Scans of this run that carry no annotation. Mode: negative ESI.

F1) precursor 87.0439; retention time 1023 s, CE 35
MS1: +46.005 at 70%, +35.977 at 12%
Mass | 53.0683 | 56.6659 | 75.2815 | 87.0440
I(rel) | 418 | 432 | 434 | 10000

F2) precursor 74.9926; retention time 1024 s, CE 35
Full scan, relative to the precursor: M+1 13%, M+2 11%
Mass | 59.9661 | 74.9926
I(rel) | 102 | 10000

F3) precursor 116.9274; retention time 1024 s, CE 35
Mass | 59.0126 | 73.0283 | 76.9901 | 90.0086 | 90.9701 | 99.9247 | 116.9275
I(rel) | 60 | 480 | 76 | 413 | 106 | 1891 | 10000

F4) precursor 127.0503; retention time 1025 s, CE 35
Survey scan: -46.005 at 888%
Mass | 64.0551 | 69.0349 | 71.9430 | 71.9487 | 72.0082 | 85.0395 | 86.0233 | 127.0501
I(rel) | 4457 | 4204 | 5452 | 4573 | 4591 | 10000 | 4465 | 4674

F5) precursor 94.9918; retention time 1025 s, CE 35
Mass | 58.9707 | 76.9689 | 94.9919
I(rel) | 173 | 9160 | 10000

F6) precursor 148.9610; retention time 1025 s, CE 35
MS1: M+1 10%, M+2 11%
Mass | 65.0134 | 65.9974 | 74.9926 | 75.9934 | 90.9701 | 106.0401 | 121.0509 | 122.0350 | 148.9611
I(rel) | 70 | 121 | 5576 | 155 | 112 | 242 | 59 | 62 | 10000

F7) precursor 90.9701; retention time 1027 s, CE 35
Mass | 50.0024 | 64.0180 | 74.9896 | 87.0219 | 90.9702
I(rel) | 436 | 88 | 813 | 67 | 10000

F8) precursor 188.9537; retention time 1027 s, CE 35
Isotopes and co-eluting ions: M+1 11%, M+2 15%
Mass | 56.9946 | 65.0133 | 65.9973 | 74.9926 | 81.0446 | 82.0397 | 90.9702 | 105.0447 | 106.0399 | 120.0556 | 132.9834 | 146.0715 | 147.0667 | 148.0508 | 148.9610 | 149.9619 | 162.0666 | 174.9406 | 188.9539
I(rel) | 193 | 204 | 152 | 1694 | 115 | 157 | 649 | 101 | 319 | 184 | 239 | 136 | 339 | 192 | 10000 | 190 | 356 | 843 | 1180

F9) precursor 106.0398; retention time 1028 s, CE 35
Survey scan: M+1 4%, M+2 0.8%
Mass | 64.0181 | 65.0133 | 79.0290 | 106.0399
I(rel) | 1070 | 1576 | 76 | 10000

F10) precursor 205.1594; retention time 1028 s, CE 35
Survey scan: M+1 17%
Mass | 56.9946 | 74.9926 | 76.9902 | 90.9702 | 138.9135 | 148.9610 | 164.9390 | 189.1280 | 190.9181 | 205.1594
I(rel) | 160 | 186 | 89 | 77 | 130 | 199 | 174 | 80 | 72 | 10000

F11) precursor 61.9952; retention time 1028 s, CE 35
Mass | 60.9920 | 61.9872 | 61.9953
I(rel) | 57 | 10000 | 3447

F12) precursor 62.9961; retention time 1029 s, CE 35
Mass | 60.9919 | 62.9962
I(rel) | 63 | 10000

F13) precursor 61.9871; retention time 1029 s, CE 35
Mass | 60.9920 | 61.9872 | 61.9953
I(rel) | 65 | 10000 | 3516

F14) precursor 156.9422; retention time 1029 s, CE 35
Mass | 65.0134 | 74.9926 | 78.9722 | 79.9800 | 89.0133 | 90.9702 | 92.0494 | 93.0528 | 115.0291 | 130.0401 | 134.9603 | 156.9432
I(rel) | 221 | 494 | 121 | 119 | 111 | 10000 | 190 | 1113 | 181 | 633 | 114 | 491

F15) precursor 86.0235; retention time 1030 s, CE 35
Mass | 54.4531 | 54.6449 | 69.6157 | 72.6051 | 72.6348 | 73.3755 | 74.3908 | 75.8867 | 86.0236
I(rel) | 625 | 585 | 577 | 533 | 631 | 574 | 572 | 601 | 10000

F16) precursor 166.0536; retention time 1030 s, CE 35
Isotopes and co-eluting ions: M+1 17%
Mass | 68.8907 | 68.9633 | 68.9654 | 75.0491 | 79.9562 | 80.9640 | 81.0446 | 82.0398 | 90.9701 | 93.0002 | 97.0398 | 109.0396 | 124.0508 | 150.0084 | 166.0538
I(rel) | 111 | 117 | 137 | 131 | 4346 | 366 | 166 | 150 | 125 | 112 | 168 | 103 | 522 | 188 | 10000

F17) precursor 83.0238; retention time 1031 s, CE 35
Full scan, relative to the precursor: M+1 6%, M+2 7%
Mass | 56.0004 | 65.0134 | 68.0004 | 83.0239
I(rel) | 55 | 120 | 52 | 10000

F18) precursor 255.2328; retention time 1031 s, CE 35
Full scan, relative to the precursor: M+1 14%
Mass | 74.9926 | 76.9902 | 90.9700 | 136.9306 | 148.9611 | 172.9165 | 172.9763 | 174.9406 | 176.8573 | 188.9538 | 214.9336 | 221.1022 | 228.0889 | 228.9216 | 232.9441 | 234.8924 | 235.9036 | 236.9091 | 241.9122 | 255.2331
I(rel) | 234 | 100 | 74 | 51 | 538 | 67 | 97 | 144 | 51 | 167 | 296 | 174 | 64 | 70 | 73 | 51 | 58 | 51 | 148 | 10000

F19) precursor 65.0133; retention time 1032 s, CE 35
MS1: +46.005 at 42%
Mass | 64.0055 | 64.9691 | 65.0133
I(rel) | 296 | 86 | 10000

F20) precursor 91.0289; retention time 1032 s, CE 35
Mass | 50.0024 | 59.9660 | 64.0180 | 74.9896 | 91.0290
I(rel) | 2159 | 314 | 376 | 4136 | 10000

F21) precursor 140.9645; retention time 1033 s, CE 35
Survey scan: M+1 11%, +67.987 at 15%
Mass | 63.9612 | 72.0219 | 74.9926 | 75.9934 | 97.9300 | 114.0086 | 140.9647
I(rel) | 501 | 120 | 10000 | 179 | 129 | 190 | 164

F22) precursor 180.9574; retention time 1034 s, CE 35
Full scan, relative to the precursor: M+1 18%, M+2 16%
Mass | 74.9927 | 75.9934 | 140.9648 | 154.0407 | 158.9755 | 180.9574
I(rel) | 10000 | 146 | 4309 | 109 | 1533 | 372

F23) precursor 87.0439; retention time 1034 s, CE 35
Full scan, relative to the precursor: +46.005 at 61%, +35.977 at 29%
Mass | 50.9916 | 61.0439 | 68.9705 | 87.0440
I(rel) | 368 | 410 | 455 | 10000

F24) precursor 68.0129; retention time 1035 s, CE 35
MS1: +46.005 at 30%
Mass | 50.0024 | 65.9974 | 68.0130
I(rel) | 4131 | 279 | 10000

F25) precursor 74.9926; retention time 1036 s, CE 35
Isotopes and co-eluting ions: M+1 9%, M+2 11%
Mass | 59.9661 | 74.9926
I(rel) | 121 | 10000

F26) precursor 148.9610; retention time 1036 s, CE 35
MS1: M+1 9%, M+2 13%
Mass | 65.9973 | 67.9603 | 74.9926 | 75.9933 | 80.9600 | 81.0447 | 90.9702 | 106.0400 | 107.0236 | 122.0348 | 148.9610
I(rel) | 72 | 58 | 5796 | 180 | 63 | 96 | 110 | 257 | 99 | 76 | 10000

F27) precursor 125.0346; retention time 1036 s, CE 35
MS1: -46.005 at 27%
Mass | 65.9973 | 67.0291 | 72.0318 | 82.0287 | 95.9313 | 125.0346
I(rel) | 6528 | 5688 | 4062 | 3923 | 4045 | 10000

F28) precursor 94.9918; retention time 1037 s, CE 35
Mass | 58.9707 | 68.0130 | 76.9689 | 94.9918
I(rel) | 175 | 155 | 8726 | 10000

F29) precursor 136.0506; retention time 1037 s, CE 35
Mass | 51.9553 | 61.9872 | 63.9613 | 65.0135 | 67.0291 | 68.8791 | 75.0172 | 75.0767 | 78.9580 | 81.0446 | 93.0333 | 95.0241 | 96.0318 | 106.0400 | 109.0396 | 118.0400 | 136.0507
I(rel) | 1371 | 3318 | 2355 | 2944 | 2825 | 1589 | 1984 | 2281 | 2620 | 1736 | 2148 | 2205 | 5166 | 5142 | 3362 | 2395 | 10000

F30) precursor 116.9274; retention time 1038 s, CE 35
Mass | 69.9339 | 73.0283 | 90.0086 | 90.9702 | 94.9918 | 99.9247 | 116.9275
I(rel) | 50 | 753 | 788 | 103 | 101 | 1980 | 10000

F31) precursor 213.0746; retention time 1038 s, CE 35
Mass | 63.9613 | 64.9691 | 65.9686 | 66.9649 | 92.0494 | 93.0528 | 136.0429 | 137.0464 | 141.0008 | 142.0044 | 146.0970 | 147.1001 | 148.1125 | 149.1158 | 156.0117 | 157.0154 | 213.0783
I(rel) | 997 | 2122 | 138 | 104 | 285 | 384 | 272 | 156 | 372 | 493 | 90 | 720 | 162 | 1223 | 122 | 214 | 10000

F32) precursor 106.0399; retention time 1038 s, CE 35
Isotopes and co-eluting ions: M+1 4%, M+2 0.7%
Mass | 64.0181 | 64.9793 | 65.0134 | 87.9442 | 93.0061 | 106.0400
I(rel) | 1066 | 54 | 1650 | 61 | 56 | 10000

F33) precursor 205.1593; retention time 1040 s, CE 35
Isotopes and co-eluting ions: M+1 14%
Mass | 56.9947 | 74.9927 | 76.9902 | 90.9702 | 138.9135 | 148.9610 | 164.9389 | 190.9184 | 205.1594
I(rel) | 213 | 193 | 89 | 97 | 140 | 121 | 148 | 122 | 10000

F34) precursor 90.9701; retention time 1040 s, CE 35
Mass | 50.0024 | 56.0602 | 59.9661 | 74.9896 | 75.9611 | 90.9702
I(rel) | 478 | 58 | 161 | 789 | 90 | 10000

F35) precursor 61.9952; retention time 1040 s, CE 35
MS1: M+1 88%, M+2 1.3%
Mass | 60.9920 | 61.9872 | 61.9952
I(rel) | 55 | 10000 | 3589

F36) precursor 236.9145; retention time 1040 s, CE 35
Mass | 55.0380 | 71.0898 | 74.9927 | 90.9247 | 94.9921 | 128.1211 | 145.8321 | 154.0249 | 154.8201 | 193.1342 | 196.9278 | 203.9283 | 210.0779 | 223.9248 | 226.7709
I(rel) | 1086 | 968 | 10000 | 1089 | 1099 | 1031 | 1003 | 894 | 1004 | 1369 | 1409 | 4454 | 2131 | 2479 | 1530

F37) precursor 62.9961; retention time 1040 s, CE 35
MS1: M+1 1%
Mass | 60.9919 | 62.9962
I(rel) | 64 | 10000

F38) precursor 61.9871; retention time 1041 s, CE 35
Mass | 60.9920 | 61.9872 | 61.9952
I(rel) | 75 | 10000 | 3425

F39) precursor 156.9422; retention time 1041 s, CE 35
Mass | 65.0133 | 74.9926 | 78.9722 | 79.9800 | 90.9702 | 92.0494 | 93.0528 | 115.0291 | 130.0401 | 134.9602 | 156.9429
I(rel) | 186 | 459 | 115 | 126 | 10000 | 243 | 1138 | 182 | 612 | 133 | 461

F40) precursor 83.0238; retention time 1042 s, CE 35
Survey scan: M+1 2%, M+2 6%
Mass | 56.0005 | 65.0133 | 83.0239
I(rel) | 74 | 150 | 10000

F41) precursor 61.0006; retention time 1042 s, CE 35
Mass | 60.9919
I(rel) | 10000

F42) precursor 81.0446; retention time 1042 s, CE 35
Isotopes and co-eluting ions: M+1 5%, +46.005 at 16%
Mass | 64.0181 | 65.0133 | 70.0479 | 78.9578 | 81.0446
I(rel) | 511 | 1695 | 93 | 126 | 10000

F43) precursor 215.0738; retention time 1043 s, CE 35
Mass | 65.9571 | 66.9649 | 74.9926 | 90.9702 | 92.0495 | 93.0528 | 94.0369 | 132.9835 | 138.0387 | 139.0421 | 142.9966 | 143.0027 | 144.0001 | 144.0082 | 147.1001 | 148.9611 | 149.1157 | 149.9618 | 158.0076 | 159.0110 | 171.0191 | 172.0033 | 174.9405 | 188.9539 | 192.9514 | 193.9530 | 215.0739
I(rel) | 1172 | 2054 | 543 | 103 | 243 | 408 | 79 | 150 | 314 | 172 | 404 | 62 | 526 | 529 | 869 | 5220 | 1451 | 156 | 128 | 228 | 116 | 70 | 1273 | 493 | 995 | 61 | 10000

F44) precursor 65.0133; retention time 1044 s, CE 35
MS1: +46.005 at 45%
Mass | 64.0055 | 64.9691 | 65.0134
I(rel) | 236 | 56 | 10000

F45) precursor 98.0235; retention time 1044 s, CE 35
Mass | 70.0287 | 75.0714 | 80.0132 | 81.9518 | 98.0236
I(rel) | 339 | 235 | 287 | 244 | 10000

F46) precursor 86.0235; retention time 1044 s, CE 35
Mass | 65.5235 | 66.3030 | 66.3573 | 72.1555 | 75.5802 | 78.7121 | 86.0236
I(rel) | 565 | 798 | 683 | 800 | 698 | 607 | 10000

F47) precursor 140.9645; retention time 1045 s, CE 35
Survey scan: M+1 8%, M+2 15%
Mass | 63.9613 | 74.9927 | 75.9934 | 97.0395 | 99.0553 | 114.0088 | 135.0413 | 140.9649
I(rel) | 553 | 10000 | 150 | 105 | 176 | 125 | 102 | 199

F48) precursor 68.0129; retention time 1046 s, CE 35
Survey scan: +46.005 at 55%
Mass | 50.0024 | 65.9974 | 68.0130
I(rel) | 3542 | 247 | 10000

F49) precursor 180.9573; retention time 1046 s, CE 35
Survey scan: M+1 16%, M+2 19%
Mass | 74.9926 | 75.9934 | 140.9647 | 158.9755 | 180.9572
I(rel) | 10000 | 185 | 4534 | 1758 | 477

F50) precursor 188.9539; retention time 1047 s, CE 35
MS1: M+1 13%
Mass | 56.9946 | 65.0133 | 65.9973 | 74.9927 | 82.0400 | 90.9702 | 106.0401 | 120.0558 | 132.0559 | 132.9833 | 147.0559 | 147.0667 | 148.0510 | 148.9611 | 149.9619 | 162.0667 | 174.9407 | 188.9540
I(rel) | 202 | 230 | 106 | 1738 | 134 | 533 | 323 | 148 | 100 | 357 | 136 | 316 | 228 | 10000 | 239 | 206 | 1011 | 1223

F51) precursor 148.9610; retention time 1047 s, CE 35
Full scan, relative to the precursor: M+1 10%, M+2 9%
Mass | 65.0135 | 67.0291 | 74.9927 | 75.9933 | 76.9123 | 81.0446 | 82.0398 | 90.9702 | 106.0400 | 122.0354 | 148.9611
I(rel) | 66 | 59 | 5601 | 107 | 60 | 69 | 65 | 86 | 171 | 79 | 10000

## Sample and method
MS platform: Q Exactive
Material: marine particulate matter on filter
Time: 6 hours
Latitude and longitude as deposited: 48.15 N, 123.01 W
Method: HILIC negative mode DDA
Dose: 90 nM
Setting: Puget Sound seawater, 8 m depth, summer
Treatment: 13C7,15N-labelled homarine
Project: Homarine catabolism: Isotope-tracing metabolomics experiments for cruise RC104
